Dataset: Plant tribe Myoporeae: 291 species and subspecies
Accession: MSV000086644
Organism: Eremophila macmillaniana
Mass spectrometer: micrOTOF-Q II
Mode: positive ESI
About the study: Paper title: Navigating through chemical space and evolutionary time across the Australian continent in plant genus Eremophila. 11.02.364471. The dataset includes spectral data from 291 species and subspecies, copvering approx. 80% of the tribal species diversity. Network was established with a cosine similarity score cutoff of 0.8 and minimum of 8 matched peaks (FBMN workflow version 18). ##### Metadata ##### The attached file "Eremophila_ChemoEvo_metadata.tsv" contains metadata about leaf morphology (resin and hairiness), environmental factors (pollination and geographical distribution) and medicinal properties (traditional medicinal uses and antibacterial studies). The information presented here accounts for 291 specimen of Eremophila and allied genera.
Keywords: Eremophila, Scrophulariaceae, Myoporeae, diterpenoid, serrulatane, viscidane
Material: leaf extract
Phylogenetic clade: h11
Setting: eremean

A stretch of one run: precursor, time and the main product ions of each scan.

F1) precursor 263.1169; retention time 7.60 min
over 50%: m/z 95.012
20 to 50%: m/z 145.064
5 to 20%: m/z 79.055; 81.032; 91.054; 93.070; 96.013; 105.068; 109.099; 117.070; 121.066; 133.063; 134.123; 135.077; 147.083; 150.104; 159.080; 173.060; 173.095; 173.141; 175.119; 228.122

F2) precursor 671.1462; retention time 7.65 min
over 50%: m/z 207.065
5 to 20%: m/z 175.042; 208.069; 303.047; 304.059; 351.108; 369.120; 370.124
up to 5%: m/z 209.063; 302.235

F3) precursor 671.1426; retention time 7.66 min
over 50%: m/z 207.066
5 to 20%: m/z 208.068; 303.056; 351.112; 369.119
up to 5%: m/z 175.044; 207.140; 225.065; 281.948; 304.067; 305.068; 311.137; 327.188; 347.237; 349.264; 352.109; 352.156; 369.225; 370.158

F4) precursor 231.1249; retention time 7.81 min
over 50%: m/z 95.013
20 to 50%: m/z 93.070; 121.103
5 to 20%: m/z 79.057; 81.068; 91.056; 105.071; 107.097; 109.067; 115.058; 117.068; 119.086; 133.069; 133.104

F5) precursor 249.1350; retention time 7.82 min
over 50%: m/z 95.012; 121.101
5 to 20%: m/z 71.050; 81.072; 91.054; 93.069; 94.070; 95.083; 96.013; 97.025; 99.044; 105.069; 119.084; 122.103; 123.078; 149.056; 151.079; 165.087; 167.081; 170.102; 175.148; 189.124

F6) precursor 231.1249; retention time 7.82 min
over 50%: m/z 95.012
20 to 50%: m/z 93.069; 121.100
5 to 20%: m/z 67.019; 79.054; 81.070; 91.052; 105.069; 109.064
up to 5%: m/z 69.071; 72.938; 77.039; 81.045; 96.020; 97.043; 107.088; 119.085; 119.109; 143.083; 145.103; 147.078; 163.075

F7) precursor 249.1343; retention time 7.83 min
over 50%: m/z 95.012; 121.101
20 to 50%: m/z 93.069
5 to 20%: m/z 78.045; 81.067; 83.048; 85.065; 96.018; 99.042; 105.071; 109.082; 119.090; 147.077; 161.124; 165.090
up to 5%: m/z 79.053; 94.068; 107.148; 145.098; 149.096; 167.069; 201.125

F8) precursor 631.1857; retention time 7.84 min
over 50%: m/z 149.097; 167.106; 303.049
20 to 50%: m/z 81.070; 311.149; 329.163
5 to 20%: m/z 121.102; 139.113; 145.055; 150.101; 168.108; 293.139; 304.047; 312.154; 330.159
up to 5%: m/z 93.070; 122.107; 127.037; 168.144; 263.159; 306.054; 369.041

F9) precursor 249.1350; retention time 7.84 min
over 50%: m/z 95.014; 121.101
20 to 50%: m/z 93.070
5 to 20%: m/z 69.070; 79.053; 83.049; 85.062; 96.023; 99.048; 105.073; 109.066; 119.086; 122.107; 147.076; 165.094
up to 5%: m/z 81.070; 135.040; 135.120; 139.076; 143.086; 145.097; 183.117

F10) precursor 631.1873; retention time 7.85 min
over 50%: m/z 149.096; 167.106; 303.051
20 to 50%: m/z 81.069; 293.136; 304.051; 311.150; 329.160
5 to 20%: m/z 93.070; 121.103; 139.110; 150.097; 168.110; 312.147
up to 5%: m/z 97.030; 127.040; 145.055; 151.112; 237.080; 313.167; 330.171; 345.052

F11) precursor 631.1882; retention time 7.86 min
over 50%: m/z 149.096; 167.106; 303.052
20 to 50%: m/z 81.070; 311.152; 329.160
5 to 20%: m/z 121.100; 139.112; 150.100; 168.112; 293.141; 304.056; 312.152; 330.161
up to 5%: m/z 79.054; 93.071; 127.039; 145.051; 237.073; 294.145; 305.056; 345.070

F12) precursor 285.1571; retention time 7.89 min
over 50%: m/z 139.075; 175.146; 221.154; 239.162
20 to 50%: m/z 69.070; 83.086; 95.013; 95.085; 99.042; 119.084; 121.100; 125.132; 193.158; 203.143; 249.148
5 to 20%: m/z 133.103; 147.112; 165.092; 167.072; 176.155; 183.102; 231.138

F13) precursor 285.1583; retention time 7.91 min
over 50%: m/z 175.147; 221.153; 239.163
20 to 50%: m/z 69.069; 81.072; 95.085; 99.041; 109.100; 119.087; 121.101; 125.132; 139.076; 147.115; 165.092; 193.159; 231.137; 249.146
5 to 20%: m/z 95.014; 135.113; 176.147; 194.160; 203.141

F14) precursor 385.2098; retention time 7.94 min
over 50%: m/z 285.181; 303.195
20 to 50%: m/z 257.192; 275.195; 321.204
5 to 20%: m/z 105.071; 115.077; 133.098; 177.124; 203.139; 233.119; 233.155; 245.147; 273.188; 286.188; 287.200; 293.207; 301.183; 304.190; 305.211; 322.203; 331.181

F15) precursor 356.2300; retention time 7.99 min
over 50%: m/z 175.149; 193.158; 275.199; 321.205
20 to 50%: m/z 95.084; 135.116; 221.149; 257.183; 285.177; 303.193
5 to 20%: m/z 85.065; 109.061; 119.084; 121.063; 133.105; 173.133; 187.146; 215.177; 239.179; 243.176; 267.179; 273.153

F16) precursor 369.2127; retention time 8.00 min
over 50%: m/z 287.199
20 to 50%: m/z 95.050; 99.046; 177.124; 191.135; 288.201; 305.207; 333.203
5 to 20%: m/z 69.068; 119.085; 137.097; 147.115; 173.138; 225.162; 229.160; 239.142; 245.182; 247.172; 251.179; 259.168; 285.184; 315.192

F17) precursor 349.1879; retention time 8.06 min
over 50%: m/z 313.183
20 to 50%: m/z 285.183; 287.204; 295.168; 303.193; 314.185; 331.190
5 to 20%: m/z 95.086; 107.089; 161.063; 161.130; 163.078; 171.118; 173.094; 189.126; 201.132; 217.122; 241.202; 267.177; 305.206; 315.195; 333.204

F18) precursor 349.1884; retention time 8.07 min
over 50%: m/z 313.178
20 to 50%: m/z 217.125; 287.199; 295.170; 314.184; 331.187
5 to 20%: m/z 105.069; 119.084; 147.078; 147.112; 149.098; 163.081; 177.125; 199.111; 215.118; 239.177; 267.158; 285.186; 303.195; 305.209; 315.190; 333.203

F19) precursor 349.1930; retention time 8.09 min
over 50%: m/z 313.178
20 to 50%: m/z 239.177; 285.185; 295.174; 333.202
5 to 20%: m/z 93.072; 145.064; 147.079; 147.110; 163.070; 165.087; 189.095; 199.110; 217.123; 267.176; 287.158; 287.202; 303.192; 305.210; 314.186; 315.193; 331.183

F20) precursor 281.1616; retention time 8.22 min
over 50%: m/z 95.013; 137.095
20 to 50%: m/z 119.089; 147.079
5 to 20%: m/z 83.048; 93.070; 95.086; 107.084; 109.099; 121.099; 125.058; 129.067; 133.102; 147.112; 161.056; 165.091; 175.155; 189.164; 207.174; 217.158; 218.166; 235.167

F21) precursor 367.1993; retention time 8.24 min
over 50%: m/z 275.201; 303.193
20 to 50%: m/z 285.194; 304.201; 305.212; 315.201; 321.201; 333.206
5 to 20%: m/z 95.087; 105.070; 147.129; 161.091; 187.110; 257.188; 259.178; 269.187; 273.183; 287.201; 301.177; 313.180; 331.184; 349.186

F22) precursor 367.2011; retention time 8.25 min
over 50%: m/z 303.194
20 to 50%: m/z 275.203; 285.184; 287.202; 304.200; 315.195; 321.207
5 to 20%: m/z 81.071; 119.084; 125.065; 133.104; 201.124; 205.125; 213.126; 227.166; 229.160; 245.151; 273.136; 305.211; 331.188; 333.202; 349.200

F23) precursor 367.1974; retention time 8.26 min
over 50%: m/z 303.193
20 to 50%: m/z 275.198; 285.179; 304.198; 319.190; 321.209; 331.195
5 to 20%: m/z 95.049; 99.044; 123.113; 135.079; 187.110; 263.167; 273.183; 276.196; 287.207; 291.192; 305.206; 313.172; 320.194; 333.201; 349.197

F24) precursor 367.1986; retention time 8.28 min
over 50%: m/z 303.195; 319.189
20 to 50%: m/z 99.044; 263.166; 275.200; 285.184; 287.201; 321.200
5 to 20%: m/z 95.087; 109.097; 125.057; 163.077; 203.145; 205.122; 261.174; 269.183; 275.151; 305.206; 320.198; 333.195; 347.182; 349.205

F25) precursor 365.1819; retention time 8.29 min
over 50%: m/z 303.196; 319.191
20 to 50%: m/z 163.072; 275.204; 320.195; 321.203; 331.187; 347.185
5 to 20%: m/z 125.058; 159.122; 163.101; 189.090; 219.140; 229.159; 233.113; 249.109; 257.186; 271.147; 285.187; 287.165; 301.179; 313.173

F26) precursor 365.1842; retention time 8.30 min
over 50%: m/z 319.190
20 to 50%: m/z 303.193; 320.192; 347.183
5 to 20%: m/z 85.028; 119.084; 147.116; 149.091; 151.077; 165.087; 217.164; 219.143; 245.154; 249.110; 261.147; 275.206; 285.190; 301.175; 313.173; 321.199; 331.200; 349.198

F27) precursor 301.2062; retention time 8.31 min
over 50%: m/z 131.086
20 to 50%: m/z 91.054
5 to 20%: m/z 69.067; 81.078; 83.085; 95.088; 99.043; 119.086; 129.070; 132.087; 139.078; 145.099; 149.129; 157.106; 161.103; 165.121; 175.146; 176.147; 189.160; 218.155; 235.166; 236.175

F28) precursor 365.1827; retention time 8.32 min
over 50%: m/z 319.190
20 to 50%: m/z 303.200; 320.193; 347.186
5 to 20%: m/z 95.085; 121.101; 175.112; 187.111; 197.129; 203.140; 205.125; 249.109; 257.181; 275.199; 285.183; 285.232; 301.177; 313.175; 321.213; 329.177; 331.198; 349.198

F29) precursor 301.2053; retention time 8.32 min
over 50%: m/z 131.086
5 to 20%: m/z 83.085; 91.053; 95.088; 115.055; 119.091; 121.101; 123.115; 129.068; 132.089; 145.065; 219.129; 235.168
up to 5%: m/z 97.062; 99.051; 105.070; 107.085; 133.099; 175.150; 199.147; 221.158; 255.246

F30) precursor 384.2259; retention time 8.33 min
over 50%: m/z 303.195
20 to 50%: m/z 257.190; 275.204; 313.180; 321.208; 331.189; 349.195
5 to 20%: m/z 95.054; 95.086; 121.060; 147.078; 175.144; 189.126; 209.116; 243.179; 255.178; 258.216; 276.197; 285.195; 301.181; 304.191; 347.186

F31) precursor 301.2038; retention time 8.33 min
over 50%: m/z 131.086
20 to 50%: m/z 91.054
5 to 20%: m/z 95.085; 119.086; 132.088; 133.100; 145.063; 145.100
up to 5%: m/z 93.068; 99.046; 105.071; 107.085; 109.104; 116.059; 123.114; 157.099; 159.118; 171.111; 173.137; 176.155; 217.159; 236.165

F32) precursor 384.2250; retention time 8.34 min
over 50%: m/z 303.196; 321.204
20 to 50%: m/z 257.187; 275.207; 285.179; 304.194; 331.186
5 to 20%: m/z 95.049; 163.076; 177.170; 189.124; 203.137; 209.115; 229.190; 258.193; 273.183; 276.206; 301.177; 305.206; 313.184; 322.210; 349.200

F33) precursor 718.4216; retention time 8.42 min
over 50%: m/z 351.215
20 to 50%: m/z 333.209; 368.242
5 to 20%: m/z 147.097; 219.139; 287.212; 315.193; 315.230; 331.190; 334.191; 334.235; 349.202; 352.219; 353.180; 353.221; 365.194; 366.248; 367.212; 369.285; 370.209; 370.291; 545.207

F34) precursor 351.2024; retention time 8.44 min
over 50%: m/z 163.075; 287.202; 333.204
20 to 50%: m/z 93.070; 95.087; 105.069; 109.099; 119.084; 133.100; 145.102; 159.115; 161.060; 165.086; 171.115; 175.108; 187.148; 189.127; 219.137; 269.193; 273.182; 305.209; 315.193

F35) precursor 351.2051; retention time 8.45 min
over 50%: m/z 163.076
20 to 50%: m/z 69.070; 119.084; 135.080; 161.095; 171.116; 187.145; 287.200; 305.211; 333.208
5 to 20%: m/z 95.085; 123.117; 133.100; 159.117; 161.060; 189.128; 217.120; 259.172; 259.202; 269.192; 315.189; 334.212

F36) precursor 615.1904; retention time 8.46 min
over 50%: m/z 149.096; 287.054
20 to 50%: m/z 81.069; 167.105
5 to 20%: m/z 111.103; 121.104; 150.106; 168.111; 182.119; 288.059; 293.129; 311.148; 329.165; 597.192
up to 5%: m/z 123.082; 264.164; 268.168; 303.058; 312.153; 330.153; 434.216; 439.187

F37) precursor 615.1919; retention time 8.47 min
over 50%: m/z 149.098; 287.055
20 to 50%: m/z 167.110; 311.149
5 to 20%: m/z 81.070; 139.114; 288.058; 293.129; 293.169; 329.162; 597.192
up to 5%: m/z 77.045; 121.099; 145.063; 151.064; 237.073; 269.201; 288.134; 289.059; 294.146; 414.888; 607.159

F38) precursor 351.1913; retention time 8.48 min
over 50%: m/z 163.075; 333.206
20 to 50%: m/z 69.070; 107.050; 145.063; 287.201; 315.193
5 to 20%: m/z 105.067; 109.100; 133.100; 147.079; 147.114; 159.116; 165.091; 177.127; 179.075; 259.167; 269.186; 305.219; 313.174; 317.204; 334.212

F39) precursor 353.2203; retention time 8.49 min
over 50%: m/z 107.048; 163.076; 165.090
20 to 50%: m/z 119.087; 147.081; 287.195; 289.216; 334.202
5 to 20%: m/z 69.071; 71.049; 95.088; 107.083; 108.050; 109.101; 153.121; 173.130; 177.126; 213.169; 259.163; 259.205; 316.188; 333.214

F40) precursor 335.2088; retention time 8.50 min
over 50%: m/z 137.095; 147.080; 165.091
20 to 50%: m/z 175.076; 231.134; 273.171
5 to 20%: m/z 93.066; 95.083; 119.085; 123.074; 135.081; 138.095; 148.084; 149.094; 151.110; 157.101; 161.100; 166.095; 185.133; 231.182; 289.218; 299.166

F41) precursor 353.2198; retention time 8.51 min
over 50%: m/z 107.050
20 to 50%: m/z 147.082; 163.075; 165.089
5 to 20%: m/z 71.051; 81.070; 119.086; 133.103; 151.111; 153.127; 159.117; 163.105; 177.129; 203.143; 213.165; 231.173; 249.185; 271.206; 287.194; 289.220; 299.200; 335.218

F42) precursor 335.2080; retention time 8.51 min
over 50%: m/z 137.096; 165.090
20 to 50%: m/z 147.081
5 to 20%: m/z 81.067; 95.085; 107.047; 109.099; 119.085; 138.100; 148.084; 149.092; 159.115; 166.092; 173.133; 175.075; 185.131; 231.140; 245.150; 289.212; 299.168
up to 5%: m/z 149.129; 157.099

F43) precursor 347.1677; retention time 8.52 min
over 50%: m/z 313.176
20 to 50%: m/z 285.182; 301.180; 303.200; 331.190
5 to 20%: m/z 95.086; 109.068; 119.083; 147.080; 183.114; 197.129; 199.108; 201.119; 205.139; 245.119; 267.174; 283.167; 295.164; 302.215; 311.165; 314.186; 329.187

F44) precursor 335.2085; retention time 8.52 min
over 50%: m/z 137.095; 165.091
20 to 50%: m/z 147.080
5 to 20%: m/z 67.054; 109.102; 119.085; 121.098; 138.100; 148.083; 149.062; 166.093; 175.079; 289.216; 299.168
up to 5%: m/z 93.068; 95.086; 105.070; 135.081; 159.115; 185.132; 245.148; 273.189

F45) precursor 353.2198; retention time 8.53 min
over 50%: m/z 107.050
20 to 50%: m/z 71.049; 119.084; 147.080; 165.091; 177.124; 289.216; 317.209
5 to 20%: m/z 81.068; 107.082; 108.051; 135.079; 139.072; 153.126; 163.074; 166.095; 187.142; 201.128; 213.162; 259.176; 271.203; 299.202

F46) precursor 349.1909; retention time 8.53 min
over 50%: m/z 313.177
20 to 50%: m/z 145.099; 161.094; 163.075; 175.107; 217.126; 267.169; 285.184; 287.201; 295.168; 303.198; 314.187; 333.210
5 to 20%: m/z 147.081; 171.112; 185.135; 187.158; 199.118; 269.190; 302.215; 305.211; 315.188

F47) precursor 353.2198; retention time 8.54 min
over 50%: m/z 107.050
20 to 50%: m/z 147.082; 165.091
5 to 20%: m/z 71.049; 108.052; 119.085; 131.084; 133.099; 139.075; 149.093; 153.125; 159.119; 177.125; 213.167; 257.188; 259.168; 271.202; 287.202; 289.217; 299.201; 317.208; 335.223

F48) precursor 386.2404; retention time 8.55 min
over 50%: m/z 305.210
20 to 50%: m/z 277.212; 287.199; 323.222
5 to 20%: m/z 95.087; 99.045; 121.099; 173.128; 243.201; 259.206; 269.191; 278.221; 288.203; 303.188; 306.216; 307.211; 313.170; 315.199; 324.221; 333.205; 334.212; 351.222

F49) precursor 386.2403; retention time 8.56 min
over 50%: m/z 305.211
20 to 50%: m/z 277.215; 287.200; 306.216; 323.220; 333.206
5 to 20%: m/z 99.043; 145.101; 177.157; 179.177; 205.156; 207.138; 223.172; 241.192; 259.206; 269.190; 288.201; 307.213; 315.197; 324.221; 351.221
up to 5%: m/z 119.086

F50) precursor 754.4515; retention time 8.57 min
over 50%: m/z 386.252
20 to 50%: m/z 369.224; 387.258
5 to 20%: m/z 351.214
up to 5%: m/z 323.224; 333.204; 334.212; 352.217; 367.205; 370.225; 384.253; 388.262

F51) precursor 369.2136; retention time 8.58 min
over 50%: m/z 277.214; 287.201; 305.210
20 to 50%: m/z 95.085; 99.044; 107.084; 133.102; 151.110; 179.071; 241.192; 259.206; 275.205; 285.182; 286.190; 288.206; 306.210
5 to 20%: m/z 81.068; 109.100; 123.119; 135.118; 177.163; 323.220

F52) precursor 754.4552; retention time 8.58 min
over 50%: m/z 386.253
5 to 20%: m/z 351.215; 369.225; 387.255
up to 5%: m/z 333.201; 352.220; 370.230; 388.254

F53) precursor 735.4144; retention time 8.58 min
over 50%: m/z 351.218; 367.212; 369.226
20 to 50%: m/z 333.206; 368.216
5 to 20%: m/z 305.210; 323.223; 349.200; 350.200; 352.216; 365.190; 370.232; 386.248
up to 5%: m/z 315.195; 331.188; 334.205; 366.195; 367.325; 387.255

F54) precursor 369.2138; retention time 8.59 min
over 50%: m/z 277.214; 287.201; 305.211
20 to 50%: m/z 95.086; 99.044; 151.111; 179.070; 241.196; 259.205; 285.185; 303.199
5 to 20%: m/z 81.069; 107.086; 123.116; 161.130; 189.125; 207.101; 207.135; 269.187; 278.220; 304.195; 306.213

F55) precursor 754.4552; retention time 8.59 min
over 50%: m/z 386.252
20 to 50%: m/z 387.255
5 to 20%: m/z 351.214; 369.227
up to 5%: m/z 352.219; 370.230; 388.255

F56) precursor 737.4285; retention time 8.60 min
over 50%: m/z 351.216; 367.213; 369.226
20 to 50%: m/z 333.204; 352.218; 370.231
5 to 20%: m/z 305.209; 323.217; 324.227; 334.206; 349.202; 350.203; 353.215; 368.215; 386.248
up to 5%: m/z 306.212; 331.188; 371.226; 387.248

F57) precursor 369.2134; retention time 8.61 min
over 50%: m/z 277.215; 287.202; 305.210
20 to 50%: m/z 99.043; 241.195; 259.205; 269.186; 306.216
5 to 20%: m/z 95.087; 109.100; 121.101; 135.117; 149.131; 151.111; 179.070; 207.136; 275.200; 278.217; 285.187; 288.203; 303.197; 323.220

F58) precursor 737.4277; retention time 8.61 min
over 50%: m/z 351.216; 367.211; 369.226
20 to 50%: m/z 333.204; 352.218; 370.231
5 to 20%: m/z 305.212; 323.222; 324.222; 334.207; 349.198; 368.214
up to 5%: m/z 306.208; 315.195; 331.200; 350.204; 353.221; 371.238; 386.255; 387.236

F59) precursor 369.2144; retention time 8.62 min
over 50%: m/z 259.204; 277.214; 287.202; 305.211
20 to 50%: m/z 95.085; 99.044; 241.196; 269.189; 303.194
5 to 20%: m/z 81.070; 107.086; 121.100; 123.113; 151.113; 189.127; 203.180; 205.155; 207.135; 278.220; 285.180; 288.204; 306.213

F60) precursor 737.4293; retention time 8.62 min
over 50%: m/z 351.215; 369.226
20 to 50%: m/z 333.206; 352.218; 367.212; 370.228
5 to 20%: m/z 305.211; 323.221; 324.224; 334.207; 349.200; 368.215
up to 5%: m/z 287.203; 306.214; 331.187; 350.201; 353.219; 371.239; 386.250; 387.240
